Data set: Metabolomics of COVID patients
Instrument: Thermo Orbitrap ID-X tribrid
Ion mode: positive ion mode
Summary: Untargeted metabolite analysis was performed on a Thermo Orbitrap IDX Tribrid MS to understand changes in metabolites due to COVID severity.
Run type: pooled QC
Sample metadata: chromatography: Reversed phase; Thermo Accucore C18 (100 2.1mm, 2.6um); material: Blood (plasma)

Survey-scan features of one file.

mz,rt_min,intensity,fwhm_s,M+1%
101.0599,4.24,2.0e5,5,-
253.1184,4.25,2.5e5,4,-
111.0443,4.25,2.4e5,5,-
95.0858,4.26,4.6e5,6,-
115.0755,4.26,2.3e5,6,-
83.0494,4.26,1.7e5,5,-
119.0857,4.27,8.0e5,15,8
126.0915,4.27,6.6e5,7,-
155.1067,4.27,5.3e5,3,-
109.1014,4.27,3.7e5,4,-
173.1304,4.27,3.3e5,6,-
125.1075,4.27,2.8e5,6,-
139.0027,4.27,1.5e5,13,-
348.0139,4.27,1.5e5,21,-
207.1105,4.28,8.6e5,6,12
137.0962,4.28,5.2e5,5,-
91.0545,4.28,4.5e5,7,-
522.0892,4.28,2.8e5,41,-
278.0306,4.29,4.0e5,9,-
304.1505,4.29,3.1e5,8,-
172.1402,4.29,1.9e5,6,-
580.0945,4.29,1.6e5,6,-
265.0246,4.30,2.8e5,3,-
165.0399,4.30,1.8e5,9,-
180.0881,4.31,3.4e5,4,-
293.1135,4.31,1.9e5,4,-
157.0836,4.31,1.5e5,2,-
312.1305,4.32,1.5e6,4,14
304.1757,4.32,3.7e5,4,-
202.0865,4.32,2.5e5,4,-
130.1592,4.33,1.7e6,7,9
155.1543,4.33,3.0e5,6,-
302.1965,4.33,2.0e5,7,-
188.0648,4.34,1.0e6,6,-
550.0997,4.35,6.0e5,7,25
189.0677,4.36,1.1e6,4,-
170.0602,4.36,9.5e5,5,-
143.0729,4.36,5.4e5,4,-
117.0573,4.36,4.4e5,5,-
142.0652,4.36,2.8e5,7,-
173.5364,4.36,2.8e5,5,-
492.0940,4.36,2.3e5,7,-
242.0943,4.36,2.3e5,7,-
157.0762,4.36,2.2e5,4,-
203.0817,4.36,2.1e5,6,-
407.1716,4.36,1.6e5,4,-
332.0484,4.36,1.5e5,12,-
409.1872,4.37,1.4e6,4,30
206.0946,4.37,1.4e6,6,16
236.1283,4.37,5.5e5,5,-
160.0758,4.37,3.8e5,7,-
115.0544,4.37,3.8e5,4,-
426.2125,4.37,3.6e5,6,-
221.0922,4.37,3.2e5,6,-
173.5353,4.37,1.9e5,8,-
158.0816,4.37,1.5e5,6,-
112.0759,4.37,1.5e5,6,-
130.0652,4.38,1.3e6,4,-
227.0793,4.38,4.7e5,6,-
289.0498,4.38,2.8e5,4,-
374.2075,4.38,1.6e6,3,20
247.1290,4.38,4.5e5,6,-
270.0546,4.38,2.4e5,6,-
235.1075,4.38,2.0e5,7,-
136.0216,4.38,1.5e5,3,-
171.0635,4.38,1.5e5,4,-
205.0928,4.39,1.4e6,3,-
339.2279,4.39,6.6e5,3,-
284.1496,4.39,1.5e5,7,-
254.0703,4.40,2.3e5,4,-
192.0995,4.41,6.7e5,4,-
235.0856,4.41,5.7e5,12,-
458.1923,4.41,4.1e5,5,23
117.0573,4.41,1.5e5,2,-
467.2388,4.42,2.7e5,3,-
207.1493,4.43,9.7e5,6,17
367.1500,4.43,6.7e5,8,23
85.0287,4.43,1.5e5,30,-
205.0825,4.44,1.0e6,8,-
334.1862,4.45,9.6e5,10,19
293.0885,4.46,7.7e5,33,-
375.2027,4.46,6.3e5,6,29
158.1176,4.46,5.6e5,5,-
316.1546,4.46,3.8e5,4,-
112.1123,4.46,2.3e5,6,-
209.0380,4.47,5.5e5,5,-
263.1391,4.47,2.4e5,6,-
293.0824,4.47,2.1e5,4,-
195.1128,4.48,2.3e5,6,-
318.1702,4.48,1.7e5,5,-
270.0408,4.48,1.7e5,5,-
284.1256,4.48,1.6e5,3,-
501.1501,4.49,3.1e5,5,-
273.0760,4.49,2.4e5,5,-
127.0884,4.49,2.3e5,4,-
425.1708,4.49,2.0e5,4,-
275.1392,4.49,1.4e6,4,38
98.0967,4.49,1.0e6,4,-
363.2003,4.49,7.9e5,5,17
209.0688,4.49,6.1e5,4,-
